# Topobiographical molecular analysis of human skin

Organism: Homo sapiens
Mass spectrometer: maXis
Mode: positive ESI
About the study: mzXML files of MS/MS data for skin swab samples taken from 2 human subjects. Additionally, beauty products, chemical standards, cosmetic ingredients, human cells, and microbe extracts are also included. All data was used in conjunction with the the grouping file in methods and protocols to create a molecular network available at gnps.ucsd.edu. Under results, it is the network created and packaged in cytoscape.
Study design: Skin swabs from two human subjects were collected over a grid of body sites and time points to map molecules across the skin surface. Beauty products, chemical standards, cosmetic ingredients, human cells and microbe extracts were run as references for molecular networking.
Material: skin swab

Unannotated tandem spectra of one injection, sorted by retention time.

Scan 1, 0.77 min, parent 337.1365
peak_list = [(148.947, 5951), (156.895, 4524), (216.933, 5476), (229.857, 10000), (252.914, 5000), (262.843, 5239), (267.116, 5000), (271.083, 4761), (275.140, 4761), (276.074, 4761), (295.890, 4761), (298.873, 5239), (304.870, 4761), (313.871, 4524), (335.189, 3334)]

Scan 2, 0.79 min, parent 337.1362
peak_list = [(94.040, 2603), (111.078, 3013), (133.098, 3013), (137.058, 2739), (138.064, 3973), (148.072, 3013), (149.063, 2739), (155.083, 2192), (156.075, 3424), (203.144, 2603), (205.098, 2876), (207.016, 3013), (227.107, 3562), (243.062, 1918), (245.148, 2876), (249.165, 3697), (268.069, 3424), (272.180, 10000), (286.101, 3151), (308.177, 3424), (310.674, 3562), (335.188, 3697)]

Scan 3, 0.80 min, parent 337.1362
peak_list = [(91.056, 5436), (127.077, 5000), (138.064, 6524), (151.056, 5000), (157.085, 5000), (182.056, 5000), (207.108, 4783), (215.151, 4783), (221.059, 6305), (226.157, 6957), (228.172, 4567), (238.071, 4783), (249.164, 4567), (263.963, 4783), (272.169, 7176), (277.116, 10000), (283.139, 4567), (287.071, 5436), (297.156, 5872), (311.189, 5217), (313.210, 5872), (320.002, 4783)]

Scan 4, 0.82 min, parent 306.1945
peak_list = [(102.055, 1182), (129.066, 720), (130.048, 692), (132.101, 3516), (133.106, 1210), (147.076, 5879), (157.060, 1614), (159.112, 750), (175.071, 10000), (176.076, 1153), (177.074, 750), (183.116, 692), (193.075, 836), (201.124, 1844), (219.082, 663), (219.133, 7983), (220.133, 1009), (229.120, 1153), (241.062, 807), (270.148, 1038), (288.152, 1902), (289.153, 1153)]

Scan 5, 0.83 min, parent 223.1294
peak_list = [(96.118, 745), (102.047, 809), (103.055, 1877), (109.017, 874), (109.079, 615), (111.042, 679), (117.053, 777), (120.080, 10000), (121.083, 1748), (125.061, 842), (151.036, 647), (159.964, 874), (159.981, 745), (171.001, 615), (175.084, 679), (178.134, 679), (180.039, 971), (203.076, 679), (205.127, 745), (207.033, 939), (212.989, 615), (221.144, 647)]

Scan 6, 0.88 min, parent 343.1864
peak_list = [(105.032, 6606), (163.077, 10000), (164.076, 1626), (185.166, 813), (211.090, 530), (213.120, 671), (230.115, 1766), (233.078, 813), (235.092, 778), (237.219, 742), (243.051, 848), (255.100, 813), (263.098, 707), (269.154, 848), (288.042, 671), (291.016, 707), (323.165, 848), (327.166, 778), (329.191, 671), (338.677, 919), (341.200, 778)]

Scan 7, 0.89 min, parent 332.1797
peak_list = [(85.071, 344), (101.987, 299), (105.033, 1793), (132.103, 403), (137.065, 433), (141.073, 344), (149.059, 10000), (150.064, 1121), (157.061, 374), (174.057, 374), (203.064, 568), (204.072, 329), (243.138, 433), (255.065, 329), (255.138, 344), (258.078, 344), (273.102, 314), (285.281, 314), (313.196, 374), (316.155, 374), (326.063, 403), (329.205, 329)]

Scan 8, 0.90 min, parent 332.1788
peak_list = [(105.033, 2600), (116.997, 314), (132.080, 374), (134.049, 359), (144.016, 388), (149.060, 10000), (150.064, 1285), (163.140, 329), (166.059, 314), (174.068, 463), (175.068, 688), (186.075, 374), (203.073, 852), (217.124, 344), (232.105, 359), (234.093, 403), (271.141, 344), (287.047, 388), (293.139, 344), (315.074, 418), (316.118, 344), (316.161, 329)]

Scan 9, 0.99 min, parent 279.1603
peak_list = [(91.053, 516), (107.046, 367), (109.066, 367), (116.071, 6440), (117.073, 1100), (119.049, 666), (123.079, 367), (127.075, 353), (130.060, 299), (136.076, 10000), (137.079, 720), (143.047, 326), (147.043, 571), (170.018, 299), (208.073, 326), (219.056, 299), (231.016, 299), (234.099, 367), (237.061, 503), (262.109, 801), (263.096, 435), (277.130, 489)]

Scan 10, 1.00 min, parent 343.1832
peak_list = [(105.034, 4578), (109.104, 729), (134.042, 671), (157.082, 612), (159.080, 612), (163.075, 10000), (164.078, 1720), (165.076, 583), (185.171, 612), (197.083, 583), (198.091, 729), (198.133, 671), (200.069, 641), (208.087, 699), (211.091, 699), (211.879, 612), (247.129, 612), (287.111, 612), (289.220, 641), (292.194, 612), (295.237, 612), (325.216, 758)]

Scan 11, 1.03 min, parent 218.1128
peak_list = [(98.971, 1615), (102.045, 1366), (103.055, 2608), (105.034, 2298), (118.060, 1366), (120.082, 1428), (129.036, 1677), (129.992, 1553), (131.060, 1801), (132.067, 2670), (135.043, 1428), (144.135, 1739), (145.073, 10000), (146.079, 2422), (156.061, 2174), (157.079, 2174), (158.076, 1428), (171.103, 2422), (172.085, 2670), (173.057, 1366), (173.080, 2112), (174.102, 3788)]

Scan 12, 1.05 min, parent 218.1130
peak_list = [(93.045, 2805), (109.092, 2150), (111.044, 2431), (129.055, 2431), (133.082, 2338), (145.076, 10000), (153.133, 2244), (157.070, 2431), (165.107, 2244), (167.065, 2244), (167.113, 2244), (172.086, 3272), (173.085, 2712), (173.127, 2431), (174.100, 6730), (175.108, 2431), (181.067, 2338), (191.080, 4208), (195.048, 2524), (204.057, 2431), (209.095, 2524), (215.022, 3928)]

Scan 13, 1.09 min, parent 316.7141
peak_list = [(105.033, 1786), (115.079, 482), (136.071, 428), (143.995, 411), (149.016, 464), (149.059, 10000), (150.062, 1893), (153.066, 411), (169.051, 464), (186.123, 411), (187.070, 411), (190.043, 393), (203.067, 428), (204.134, 679), (249.158, 500), (267.119, 411), (281.102, 518), (286.185, 446), (297.163, 428), (304.911, 554), (311.807, 518), (315.086, 428)]

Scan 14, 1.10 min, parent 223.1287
peak_list = [(103.055, 2120), (104.058, 602), (105.066, 717), (117.055, 859), (120.080, 7075), (121.081, 745), (130.048, 859), (139.077, 717), (141.960, 888), (149.097, 659), (156.082, 688), (161.093, 859), (166.086, 10000), (167.090, 1691), (168.050, 630), (173.051, 688), (177.102, 1833), (178.110, 1261), (182.024, 774), (199.120, 717), (206.077, 917), (212.073, 859)]

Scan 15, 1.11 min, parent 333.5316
peak_list = [(93.070, 385), (105.034, 1881), (109.983, 356), (110.072, 370), (126.055, 356), (129.100, 400), (149.059, 10000), (150.065, 459), (214.113, 356), (242.131, 400), (243.163, 415), (267.054, 489), (270.153, 385), (280.127, 430), (281.127, 430), (300.215, 370), (314.171, 874), (315.125, 1111), (315.194, 400), (316.118, 356), (327.828, 356), (328.164, 785)]

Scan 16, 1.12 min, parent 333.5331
peak_list = [(105.034, 1965), (126.052, 524), (149.059, 10000), (150.062, 721), (153.064, 502), (169.802, 590), (186.121, 895), (199.070, 808), (205.095, 1113), (244.106, 568), (271.105, 742), (272.163, 546), (280.136, 524), (290.060, 546), (290.192, 546), (298.148, 895), (306.156, 546), (315.125, 1245), (316.130, 721), (327.833, 961), (331.137, 524), (331.673, 524)]

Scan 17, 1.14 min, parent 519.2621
peak_list = [(100.993, 378), (118.066, 1469), (119.071, 545), (122.071, 336), (142.069, 532), (144.042, 378), (144.079, 2070), (145.091, 490), (146.060, 4768), (147.062, 714), (159.092, 1021), (170.063, 909), (188.070, 10000), (189.073, 1455), (204.830, 336), (205.097, 9858), (206.099, 1664), (295.989, 364), (322.186, 350), (501.574, 350), (507.228, 378), (514.558, 378)]

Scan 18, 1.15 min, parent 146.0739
peak_list = [(90.047, 769), (91.055, 833), (92.060, 865), (102.045, 737), (106.947, 737), (111.007, 609), (115.054, 1058), (117.057, 5962), (118.065, 10000), (119.067, 2115), (120.857, 737), (126.048, 705), (127.070, 930), (129.949, 673), (130.014, 609), (130.062, 705), (141.867, 769), (142.063, 994), (143.074, 1635), (143.873, 673), (144.041, 609), (144.080, 9810)]

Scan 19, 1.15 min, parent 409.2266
peak_list = [(95.907, 290), (102.095, 366), (118.066, 2197), (119.065, 606), (130.062, 568), (132.083, 530), (133.085, 328), (143.072, 1805), (144.080, 1490), (146.059, 4028), (147.064, 631), (155.063, 278), (159.091, 1288), (160.073, 303), (170.061, 897), (171.065, 278), (186.116, 303), (188.070, 7549), (189.073, 1503), (205.098, 10000), (206.100, 821), (252.105, 379)]

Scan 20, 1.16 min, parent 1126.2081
peak_list = [(117.056, 242), (132.079, 367), (144.082, 742), (146.058, 1542), (147.062, 475), (159.093, 659), (170.061, 300), (171.062, 458), (188.071, 10000), (189.073, 1317), (205.097, 9136), (205.132, 258), (206.099, 1516), (565.960, 333), (677.981, 258), (678.979, 233), (790.002, 358), (790.956, 225), (790.998, 225), (922.008, 4666), (923.011, 692), (924.037, 317)]

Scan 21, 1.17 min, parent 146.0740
peak_list = [(87.024, 543), (91.056, 1318), (96.075, 543), (115.056, 1783), (116.057, 569), (117.059, 1576), (118.065, 10000), (119.070, 1654), (124.052, 491), (127.028, 827), (129.059, 1008), (130.048, 620), (142.066, 543), (143.072, 1395), (144.080, 5376)]

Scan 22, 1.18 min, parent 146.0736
peak_list = [(89.037, 546), (91.050, 499), (92.060, 594), (103.058, 475), (104.013, 522), (107.046, 665), (112.023, 641), (115.050, 428), (116.056, 594), (117.057, 1520), (118.065, 8457), (119.066, 1449), (124.012, 475), (127.050, 522), (128.951, 499), (129.067, 594), (142.065, 594), (143.074, 903), (143.914, 451), (144.081, 10000)]

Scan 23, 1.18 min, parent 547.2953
peak_list = [(105.039, 463), (117.066, 444), (118.064, 1776), (120.065, 521), (143.063, 502), (144.080, 811), (145.051, 521), (146.059, 4846), (147.058, 695), (159.095, 734), (185.092, 463), (188.070, 8110), (189.075, 1158), (205.097, 10000), (206.099, 1853), (225.112, 521), (335.920, 482), (337.105, 2722), (338.126, 714), (365.121, 540), (365.152, 734), (465.196, 463)]

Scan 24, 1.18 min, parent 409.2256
peak_list = [(111.895, 654), (117.057, 739), (118.065, 2898), (130.065, 1505), (143.067, 881), (144.082, 2301), (146.061, 4033), (147.065, 1960), (160.077, 1250), (170.063, 1136), (188.070, 9033), (189.074, 1733), (190.077, 1023), (205.097, 10000), (206.099, 1080), (315.113, 881), (326.131, 682), (327.098, 710), (335.075, 682), (380.229, 682), (391.201, 739), (404.183, 710)]

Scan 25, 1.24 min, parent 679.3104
peak_list = [(150.094, 681), (205.095, 825), (250.132, 717), (299.079, 789), (322.033, 860), (333.991, 753), (337.104, 6382), (338.102, 1326), (338.150, 717), (350.920, 860), (365.136, 10000), (366.138, 3047), (369.109, 1039), (434.023, 717), (453.295, 681), (454.659, 681), (479.090, 789), (506.193, 753), (523.053, 789), (528.200, 860), (603.098, 860), (636.312, 717)]

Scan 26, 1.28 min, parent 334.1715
peak_list = [(100.008, 717), (105.035, 5103), (106.037, 1343), (118.063, 836), (130.064, 687), (131.067, 687), (143.037, 687), (144.076, 925), (145.061, 717), (149.059, 10000), (150.063, 1373), (150.114, 746), (159.091, 1791), (159.117, 806), (186.931, 836), (189.074, 717), (192.068, 776), (267.932, 746), (292.007, 746), (297.095, 717), (317.114, 2866), (318.116, 2507)]

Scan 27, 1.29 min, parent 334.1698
peak_list = [(94.065, 792), (105.034, 3022), (106.033, 863), (110.079, 899), (117.055, 828), (130.060, 792), (132.082, 1007), (137.863, 792), (144.078, 1403), (149.059, 10000), (150.062, 2086), (160.115, 792), (170.062, 899), (180.076, 828), (199.185, 1547), (201.117, 828), (203.132, 792), (207.030, 899), (245.045, 828), (260.727, 971), (317.115, 1655), (318.118, 1439)]

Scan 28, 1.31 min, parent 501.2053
peak_list = [(154.981, 4705), (159.077, 7254), (171.965, 4511), (199.055, 4118), (204.094, 4902), (244.112, 5098), (261.109, 10000), (262.106, 4511), (262.148, 4315), (290.094, 4315), (325.155, 6473), (334.097, 4315), (337.105, 6665), (364.984, 5688), (365.137, 7254), (394.460, 4902), (405.311, 4511), (452.394, 4902), (459.523, 4315), (470.214, 4705), (470.900, 5098), (483.210, 4705)]

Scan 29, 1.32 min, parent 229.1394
peak_list = [(91.056, 746), (105.033, 1187), (116.070, 4373), (118.086, 2983), (119.086, 779), (149.063, 2507), (155.125, 949), (158.096, 881), (160.989, 814), (163.934, 847), (166.831, 949), (183.113, 10000), (183.993, 881), (184.117, 1254), (185.119, 1017), (186.953, 1423), (191.146, 847), (193.075, 881), (195.970, 814), (198.069, 814), (205.044, 949), (227.092, 916)]

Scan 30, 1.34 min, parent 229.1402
peak_list = [(96.087, 338), (105.034, 297), (108.940, 236), (109.065, 246), (116.071, 1763), (117.078, 277), (118.087, 3462), (119.091, 717), (123.079, 266), (146.145, 266), (149.060, 1117), (155.116, 307), (159.077, 266), (163.939, 430), (169.087, 256), (175.121, 246), (176.067, 256), (183.113, 10000), (184.116, 1547), (185.126, 287), (211.106, 615), (227.089, 389)]
